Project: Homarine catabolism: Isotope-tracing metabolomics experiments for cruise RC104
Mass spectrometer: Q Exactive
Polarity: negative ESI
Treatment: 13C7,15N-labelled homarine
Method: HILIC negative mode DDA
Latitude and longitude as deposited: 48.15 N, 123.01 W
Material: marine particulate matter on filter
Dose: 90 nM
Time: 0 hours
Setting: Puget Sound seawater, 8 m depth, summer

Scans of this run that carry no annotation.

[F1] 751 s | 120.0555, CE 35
120.0555 100
105.0320 3
93.0083 2
86.9713 2
79.0289 5
65.0133 4
61.9871 5

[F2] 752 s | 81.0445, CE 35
81.0445 100
78.9578 17
65.0133 18
64.0180 6
62.9628 1

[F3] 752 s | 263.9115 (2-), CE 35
263.9115 31
260.4274 15
259.9267 35
259.4283 26
251.4230 43
250.9351 15
250.9217 86
250.9100 21
250.4119 20
238.4324 50
237.9317 100
228.9266 25
225.4429 45
224.9420 94
224.9308 16
216.4377 23
215.9370 52
202.9475 20

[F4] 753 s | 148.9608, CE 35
148.9609 100
106.0398 1
90.9323 1
75.9933 2
74.9925 60

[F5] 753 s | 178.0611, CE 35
159.1813 19
152.0037 22
127.0454 22
61.9872 100

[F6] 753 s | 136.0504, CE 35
136.0508 100
124.1105 17
118.0401 30
95.9882 18
95.0238 21
94.0398 29
78.9577 54
67.0289 23
63.9399 17

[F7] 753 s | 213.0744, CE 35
213.0779 100
157.0151 2
156.0114 2
149.1154 13
148.1122 2
147.0998 7
146.0965 1
142.0041 4
141.0005 4
137.0464 2
136.0427 3
134.0271 1
93.0526 4
92.0493 3
66.9648 1
65.9684 2
64.9690 21
63.9612 9

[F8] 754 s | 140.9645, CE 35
74.9925 100
63.9612 6

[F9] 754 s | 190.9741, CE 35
190.9742 100
172.9637 1
164.9386 5
150.9584 1
132.9832 2
90.9701 2
74.9926 1

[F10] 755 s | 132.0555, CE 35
132.0556 40
115.0024 24
114.0186 4
105.0446 17
92.9999 3
91.0289 45
88.0391 100
81.0445 11
77.0132 4
74.9925 16
71.0125 18
67.0289 30
65.0132 7
64.0180 3
58.0286 2

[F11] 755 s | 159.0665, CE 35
159.0666 42
135.9817 19
132.9832 26
132.0558 32
119.0478 10
118.0399 13
116.0703 7
115.0753 16
115.0390 14
106.0398 42
93.0527 17
92.9661 9
91.0289 8
85.0283 10
78.9176 100
76.9901 25
74.9926 89
65.0132 31

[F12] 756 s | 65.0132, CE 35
65.0133 100
64.9690 2
64.0055 3
63.9612 1

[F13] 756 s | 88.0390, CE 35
88.0391 100
76.6678 8
72.3621 9
72.2807 8
70.2948 8
69.3056 8
69.2420 8
66.3835 8
61.2450 8
59.4160 7

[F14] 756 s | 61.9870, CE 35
61.9951 23
61.9871 100

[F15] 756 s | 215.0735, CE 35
215.0735 100
192.9507 3
174.9402 5
159.0107 2
149.1154 13
148.9609 15
147.0998 8
144.0081 5
143.9997 5
142.9963 3
139.0419 2
138.0386 3
132.9833 3
93.0526 4
92.0493 3
74.9926 3
66.9648 23
65.9570 11

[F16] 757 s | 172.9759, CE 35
172.9760 86
154.9587 4
154.9465 27
149.9615 2
146.0348 3
133.9839 4
132.9832 100
132.0558 7
119.0239 2
91.0289 2
90.9701 14
74.9925 47
65.0132 3

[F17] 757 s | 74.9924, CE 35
74.9925 100
59.9661 1

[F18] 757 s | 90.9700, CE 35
90.9701 100
74.9895 9
73.0303 1
64.0180 1
59.9661 1
50.0024 4

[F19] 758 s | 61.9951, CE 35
61.9951 22
61.9871 100

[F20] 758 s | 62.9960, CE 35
62.9961 100

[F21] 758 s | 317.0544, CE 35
317.0547 100
308.9544 8
308.9325 13
303.9153 5
294.8988 5
290.9553 12
290.9226 23
281.9225 3
281.9082 5
277.9347 3
277.9186 5
268.9196 8
264.9432 43
225.0070 12
164.9854 6
152.9854 4
94.9795 5
80.9639 18

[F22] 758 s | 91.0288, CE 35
91.0289 100
74.9895 62
64.0181 4
59.9661 9
59.0127 4
50.0024 26

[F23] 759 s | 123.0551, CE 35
123.0552 95
96.0441 8
82.0397 11
82.0285 30
81.0445 100
79.9459 9
78.9577 44
71.0527 8
58.0285 23
54.0746 8

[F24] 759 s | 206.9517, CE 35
206.9519 100
188.9413 1
148.9611 1
132.9833 7
74.9925 1

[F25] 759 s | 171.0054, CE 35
171.0056 16
144.0557 3
105.0447 2
96.9684 6
78.9578 100
65.0132 3

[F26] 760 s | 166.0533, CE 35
166.0535 100
150.0083 1
124.0505 3
122.0317 2
97.0397 1
90.0085 1
82.0398 1
80.9639 3
79.9561 47
74.9925 2

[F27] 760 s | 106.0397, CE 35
106.0398 100
79.0290 1
65.0132 15
64.0180 11
59.9952 1

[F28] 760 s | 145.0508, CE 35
145.0511 43
118.0399 100
102.0548 10
83.0493 8
77.0133 10
65.9652 6
64.0426 9
62.0210 5

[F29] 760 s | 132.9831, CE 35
132.9832 100
106.0399 1
93.0001 2
91.0289 1
74.9925 9
65.0132 1

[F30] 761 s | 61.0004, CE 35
60.9919 100
